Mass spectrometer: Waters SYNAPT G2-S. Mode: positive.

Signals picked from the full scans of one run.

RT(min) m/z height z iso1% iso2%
2.87 199.022 1.6e4 - - -
2.87 177.055 1.3e4 - - -
2.87 226.969 1.2e4 - - -
2.87 177.128 8.7e3 - - -
2.87 451.193 8.4e3 1 29 -
2.87 383.131 7.5e3 - - -
2.87 330.227 6.7e3 1 23 -
2.87 429.211 5.2e3 - - -
2.87 237.074 4.3e3 - - -
2.87 163.993 3.6e3 - - -
2.87 163.007 3.5e3 - - -
2.87 217.159 2.6e3 - - -
2.87 121.066 2.0e3 - - -
2.87 279.094 1.7e3 - - -
2.93 193.086 3.0e3 - - -
2.93 151.076 2.6e3 - - -
2.93 109.065 2.1e3 - - -
2.93 239.126 1.8e3 - - -
2.99 315.123 3.4e3 - - -
2.99 307.115 1.8e3 - - -
2.99 329.212 1.7e3 - - -
3.06 257.150 7.6e4 - - -
3.06 130.051 1.1e4 - - -
3.06 427.193 8.2e3 - - -
3.06 137.060 5.5e3 - - -
3.06 129.067 4.6e3 - - -
3.06 175.149 3.8e3 - - -
3.06 221.079 2.5e3 - - -
3.06 207.065 2.2e3 - - -
3.06 295.188 2.1e3 - - -
3.06 111.081 1.9e3 - - -
3.12 239.089 1.8e4 - - -
3.12 399.126 7.3e3 - - -
3.12 217.159 3.0e3 - - -
3.12 140.069 2.1e3 - - -
3.20 302.142 4.9e3 - - -
3.20 207.101 3.0e3 - - -
3.20 689.306 2.7e3 - - -
3.20 265.105 1.8e3 - - -
3.20 469.168 1.8e3 - - -
3.26 191.071 2.2e3 - - -
3.34 291.131 8.4e3 - - -
3.34 463.157 4.5e3 - - -
3.34 269.149 4.4e3 - - -
3.34 286.108 2.0e3 - - -
3.34 177.091 1.8e3 - - -
3.40 330.227 1.2e4 1 20 -
3.40 206.082 1.0e4 - - -
3.40 130.066 4.5e3 - - -
3.40 387.162 4.0e3 - - -
3.40 273.167 3.2e3 - - -
3.40 118.066 3.1e3 - - -
3.40 120.081 3.0e3 - - -
3.40 229.122 2.4e3 - - -
3.40 146.060 2.2e3 - - -
3.40 273.189 1.9e3 - - -
3.40 247.131 1.9e3 - - -
3.40 369.152 1.7e3 - - -
3.45 284.186 4.1e4 1 17 -
3.45 345.151 1.2e4 1 15 -
3.45 287.146 3.7e3 - - -
3.45 427.157 2.6e3 - - -
3.45 229.141 1.6e3 - - -
3.53 203.070 3.0e3 - - -
3.53 239.125 1.6e3 - - -
3.59 346.222 1.4e4 - - -
3.59 429.188 2.0e3 - - -
3.67 411.198 6.4e3 - - -
3.67 225.110 5.3e3 - - -
3.67 462.233 4.5e3 1 24 -
3.67 122.028 1.5e3 - - -
3.73 320.092 8.6e4 - - -
3.73 284.185 9.5e3 - - -
3.73 115.055 8.1e3 - - -
3.73 267.120 7.3e3 1 19 -
3.73 117.070 5.7e3 - - -
3.73 332.243 4.5e3 - - -
3.73 316.212 2.0e3 - - -
3.73 191.107 1.9e3 - - -
3.81 342.227 1.0e4 - - -
3.81 133.102 3.0e3 - - -
3.81 304.157 2.6e3 - - -
3.81 471.218 2.6e3 1 18 -
3.81 367.136 2.3e3 - - -
3.81 349.088 2.3e3 - - -
3.86 130.065 2.3e4 - - -
3.86 483.146 1.5e4 1 23 5
3.86 302.196 8.6e3 1 13 -
3.86 328.211 3.9e3 - - -
3.86 359.131 3.2e3 - - -
3.86 207.101 3.1e3 - - -
3.86 307.114 2.3e3 - - -
3.86 249.111 2.2e3 - - -
3.86 173.079 1.9e3 - - -
3.86 165.056 1.5e3 - - -
3.92 347.073 9.5e3 - - -
3.92 199.022 4.3e3 - - -
4.00 131.050 1.6e5 - - -
4.00 103.055 1.0e5 - - -
4.00 383.130 1.4e4 1 15 -
4.00 118.066 9.8e3 - - -
4.00 265.105 5.0e3 - - -
4.00 425.143 3.7e3 1 22 -
4.00 233.117 3.0e3 - - -
4.00 293.137 2.5e3 - - -
4.00 251.125 2.5e3 - - -
4.00 407.133 2.3e3 - - -
4.00 481.131 1.8e3 1 19 -
4.00 405.114 1.5e3 - - -
4.06 185.115 1.2e4 - - -
4.06 354.227 6.9e3 - - -
4.06 199.181 2.0e3 - - -
4.06 361.140 1.6e3 - - -
4.14 273.076 6.4e3 - - -
4.14 311.148 1.5e3 - - -
4.27 369.152 6.7e4 1 15 -
4.27 161.060 3.4e3 - - -
4.27 107.086 1.5e3 - - -
4.33 451.193 2.6e3 - - -
4.33 333.131 1.6e3 - - -
4.47 130.066 7.9e4 - - -
4.47 274.201 8.4e3 - - -
4.47 409.147 2.6e3 1 22 -
4.47 267.120 1.7e3 - - -
4.52 293.147 3.1e5 - - -
4.52 271.165 1.7e5 1 14 -
4.52 130.050 3.6e4 - - -
4.52 129.067 1.9e4 - - -
4.52 125.097 1.2e4 - - -
4.52 309.120 1.2e4 - - -
4.52 328.212 6.7e3 - - -
4.52 253.155 5.7e3 - - -
4.52 295.151 4.9e3 - - -
4.52 303.195 2.5e3 - - -
4.60 369.152 8.1e5 1 15 -
4.60 311.149 8.1e4 1 16 -
4.60 385.124 3.2e4 1 19 8
4.60 135.117 2.4e4 - - -
4.60 265.143 2.2e4 - - -
4.60 107.086 1.6e4 - - -
4.60 391.134 1.5e4 1 20 -
4.60 153.128 1.4e4 - - -
4.60 193.121 1.3e4 - - -
4.60 193.062 1.3e4 - - -
4.60 400.081 1.1e4 1 35 -
4.60 247.133 1.1e4 - - -
4.60 184.057 1.1e4 - - -
4.60 275.128 9.5e3 - - -
4.60 329.160 6.3e3 - - -
4.60 231.138 4.2e3 - - -
4.60 149.133 3.5e3 - - -
4.60 118.065 3.3e3 - - -
4.60 229.123 3.3e3 - - -
4.60 123.081 3.0e3 - - -
4.60 172.976 3.0e3 - - -
4.60 403.090 2.7e3 - - -
4.60 446.086 2.7e3 - - -
4.60 105.071 2.6e3 - - -
4.60 407.107 2.4e3 - - -
4.60 141.019 2.3e3 - - -
4.60 219.137 2.2e3 - - -
4.60 223.133 2.2e3 - - -
4.60 165.128 2.2e3 - - -
4.60 177.128 2.1e3 - - -
4.60 163.112 2.1e3 - - -
4.60 201.127 2.0e3 - - -
4.60 119.087 1.9e3 - - -
4.60 159.117 1.9e3 - - -
4.60 147.117 1.8e3 - - -
4.60 199.022 1.7e3 - - -
4.60 145.102 1.7e3 - - -
4.60 171.081 1.7e3 - - -
4.60 143.086 1.5e3 - - -
4.66 467.188 7.5e3 - - -
4.66 469.202 1.5e3 - - -
4.74 354.227 2.4e3 - - -
4.80 235.133 1.5e3 - - -
4.86 369.152 4.7e5 1 14 -
4.86 311.149 3.6e4 - - -
4.86 193.062 1.8e4 - - -
4.86 293.138 1.8e4 - - -
4.86 391.133 1.7e4 - - -
4.86 135.118 1.1e4 - - -
4.86 193.121 9.3e3 - - -
4.86 400.081 8.7e3 - - -
4.86 107.086 8.0e3 - - -
4.86 283.154 6.6e3 - - -
4.86 286.201 6.1e3 1 17 -
4.86 431.122 4.9e3 - - -
4.86 231.138 2.6e3 - - -
4.86 105.070 2.2e3 - - -
4.86 118.066 1.9e3 - - -
4.93 328.212 4.7e3 - - -
4.99 121.065 5.0e3 - - -
5.13 330.227 5.2e4 1 19 -
5.13 267.120 6.7e3 - - -
5.13 151.075 1.9e3 - - -
5.13 305.186 1.6e3 - - -
5.13 193.122 1.5e3 - - -
5.21 499.229 9.0e3 - - -
5.21 501.099 2.2e3 - - -
5.21 251.165 2.2e3 - - -
5.21 203.107 2.0e3 - - -
5.26 303.086 5.2e3 - - -
5.26 113.964 2.3e3 - - -
5.40 195.912 3.9e3 - - -
5.40 452.191 2.7e3 - - -
5.40 233.078 2.3e3 - - -
5.45 286.201 1.1e6 1 14 -
5.45 227.128 3.5e4 - - -
5.45 249.110 6.4e3 - - -
5.45 407.165 3.6e3 - - -
5.45 137.988 3.0e3 - - -
5.53 190.933 1.6e3 - - -
5.59 330.227 4.9e4 - - -
5.67 463.157 7.1e3 - - -
5.67 151.076 3.4e3 - - -
5.67 199.021 1.7e3 - - -
5.67 247.133 1.7e3 - - -
5.78 407.166 4.1e3 - - -
5.78 371.168 3.0e3 - - -
5.78 345.188 1.7e3 - - -
5.86 286.201 1.2e5 1 14 -
5.86 130.050 3.0e3 - - -
5.92 267.121 1.3e4 - - -
5.92 328.212 6.2e3 - - -
5.92 125.097 4.0e3 - - -
6.00 369.152 4.0e3 - - -
6.00 227.143 3.0e3 - - -
6.00 497.236 2.5e3 - - -
6.00 269.136 2.1e3 - - -
6.00 143.086 1.6e3 - - -
6.06 330.227 4.4e4 1 35 8
6.06 341.121 7.5e3 - - -
6.06 298.201 7.2e3 - - -
6.06 374.253 5.9e3 - - -
6.06 229.123 5.8e3 - - -
6.06 247.133 5.7e3 - - -
6.06 180.102 5.0e3 - - -
6.06 203.107 3.6e3 - - -
6.06 187.112 3.0e3 - - -
6.06 201.128 2.8e3 - - -
6.06 229.142 2.5e3 - - -
6.06 293.136 2.0e3 - - -
6.06 463.156 1.9e3 - - -
6.06 263.127 1.8e3 - - -
6.06 431.181 1.6e3 - - -
6.06 509.273 1.5e3 - - -
6.14 435.199 7.6e3 - - -
6.14 455.224 6.0e3 - - -
6.14 411.200 5.9e3 - - -
6.14 204.087 4.3e3 - - -
6.14 411.162 2.8e3 - - -
6.14 201.164 2.8e3 - - -
6.14 407.166 2.2e3 - - -
6.14 435.163 1.8e3 - - -
6.20 347.222 7.2e4 - - -
6.20 563.246 4.1e4 - - -
6.20 329.211 3.5e4 - - -
6.20 247.094 1.9e4 - - -
6.20 253.144 1.3e4 - - -
6.20 249.112 9.7e3 - - -
6.20 207.102 9.1e3 - - -
6.20 324.181 7.8e3 - - -
6.20 189.091 7.6e3 - - -
6.20 161.097 5.9e3 - - -
6.20 147.081 5.7e3 - - -
6.20 385.147 5.5e3 - - -
6.20 455.189 5.2e3 - - -
6.20 299.202 4.6e3 - - -
6.20 269.190 3.4e3 - - -
6.20 287.202 3.1e3 - - -
6.20 119.086 2.0e3 - - -
6.26 310.202 1.1e6 1 16 -
6.26 251.128 2.8e4 1 14 -
6.26 145.066 2.2e4 - - -
6.26 464.192 2.1e4 - - -
6.26 273.110 1.0e4 1 18 -
6.26 332.184 9.7e3 - - -
6.26 115.055 5.3e3 - - -
6.26 449.178 5.3e3 - - -
6.26 291.120 5.0e3 - - -
6.26 121.102 4.1e3 - - -
6.26 163.076 3.8e3 - - -
6.26 131.086 3.8e3 - - -
6.26 149.097 3.7e3 - - -
6.26 453.209 3.5e3 - - -
6.26 507.257 3.4e3 - - -
6.26 117.071 2.3e3 - - -
6.26 105.070 2.0e3 - - -
6.26 133.102 1.8e3 - - -
6.26 233.154 1.6e3 - - -
6.34 565.261 3.8e4 - - -
6.34 365.121 1.4e4 - - -
6.34 313.218 1.3e4 - - -
6.34 295.206 4.9e3 - - -
6.34 351.141 4.3e3 - - -
6.34 297.168 4.2e3 - - -
6.34 349.237 4.0e3 - - -
6.34 409.147 3.6e3 - - -
6.34 217.032 3.1e3 - - -
6.34 581.235 2.6e3 - - -
6.40 354.101 1.9e5 - - -
6.40 274.144 7.7e4 - - -
6.40 288.160 3.6e4 1 16 -
6.40 505.240 2.3e4 1 30 9
6.40 271.206 1.0e4 - - -
6.40 253.195 7.0e3 - - -
6.40 486.174 4.9e3 - - -
6.40 203.071 2.3e3 - - -
6.40 255.211 2.0e3 - - -
6.40 368.117 1.8e3 - - -
6.48 300.217 1.7e5 1 16 -
6.48 289.218 1.6e4 - - -
6.48 201.055 1.0e4 - - -
6.48 241.144 8.6e3 - - -
6.48 275.128 5.3e3 - - -
6.48 123.117 4.4e3 - - -
6.48 180.103 3.1e3 - - -
6.48 327.144 2.7e3 - - -
6.48 139.112 2.4e3 - - -
6.48 151.112 2.1e3 - - -
6.48 235.132 1.7e3 - - -
6.48 172.977 1.6e3 - - -
6.48 349.200 1.6e3 - - -
6.54 336.217 3.2e4 - - -
6.54 367.136 3.0e4 - - -
6.54 476.191 1.4e4 - - -
6.54 453.172 1.1e4 - - -
6.54 457.204 7.2e3 - - -
6.54 199.022 6.3e3 - - -
6.54 354.228 4.6e3 - - -
6.54 237.148 4.5e3 - - -
6.54 389.119 4.1e3 - - -
6.54 135.081 3.4e3 - - -
6.54 191.106 2.8e3 - - -
6.54 165.092 2.8e3 - - -
6.54 378.227 2.4e3 - - -
6.54 353.157 1.8e3 - - -
6.62 356.243 7.4e4 1 20 -
6.62 344.243 1.1e4 1 18 -
6.62 412.285 5.8e3 - - -
6.62 435.198 5.1e3 - - -
6.62 490.207 4.4e3 - - -
6.62 413.178 3.5e3 - - -
6.62 453.175 3.3e3 - - -
6.62 219.175 2.0e3 - - -
6.62 221.154 1.5e3 - - -
6.68 302.175 1.5e4 - - -
6.68 448.305 7.9e3 - - -
6.68 153.128 5.8e3 - - -
6.68 135.117 3.8e3 - - -
6.68 314.175 1.8e3 - - -
6.74 430.294 2.4e4 1 29 -
6.74 147.117 2.0e3 - - -
6.82 314.233 8.2e5 1 15 -
6.82 451.193 8.2e3 1 27 -
6.82 277.141 7.2e3 - - -
6.82 213.146 4.0e3 - - -
6.82 326.233 3.8e3 - - -
6.82 428.279 2.3e3 - - -
6.82 275.163 2.1e3 - - -
6.82 295.152 1.6e3 - - -
6.88 338.233 5.2e4 - - -
6.88 357.278 8.1e3 - - -
6.88 391.135 7.2e3 - - -
6.88 355.263 4.5e3 - - -
6.88 533.271 3.7e3 - - -
6.88 373.273 2.9e3 - - -
6.88 589.299 2.5e3 - - -
6.88 235.170 2.1e3 - - -
6.88 441.211 1.9e3 - - -
6.96 358.259 3.7e5 1 18 -
6.96 257.226 1.4e4 - - -
6.96 369.151 1.1e4 - - -
6.96 441.208 7.7e3 - - -
6.96 453.173 7.4e3 - - -
6.96 485.235 6.0e3 - - -
6.96 412.284 5.1e3 - - -
6.96 321.168 5.0e3 - - -
6.96 384.274 4.1e3 - - -
6.96 413.179 4.1e3 - - -
6.96 283.242 3.3e3 - - -
6.96 439.194 3.1e3 - - -
6.96 413.266 2.8e3 - - -
6.96 386.290 2.6e3 - - -
6.96 161.133 2.2e3 - - -
6.96 229.125 2.2e3 - - -
6.96 323.183 1.8e3 - - -
6.96 144.991 1.5e3 - - -
7.02 261.110 6.7e3 - - -
7.02 317.251 4.2e3 - - -
7.02 415.193 2.9e3 - - -
7.10 328.249 4.4e5 1 17 -
7.10 255.211 6.2e4 - - -
7.10 467.152 3.1e4 - - -
7.10 209.117 1.6e4 - - -
7.10 273.221 1.5e4 - - -
7.10 393.151 7.3e3 - - -
7.10 251.128 6.7e3 - - -
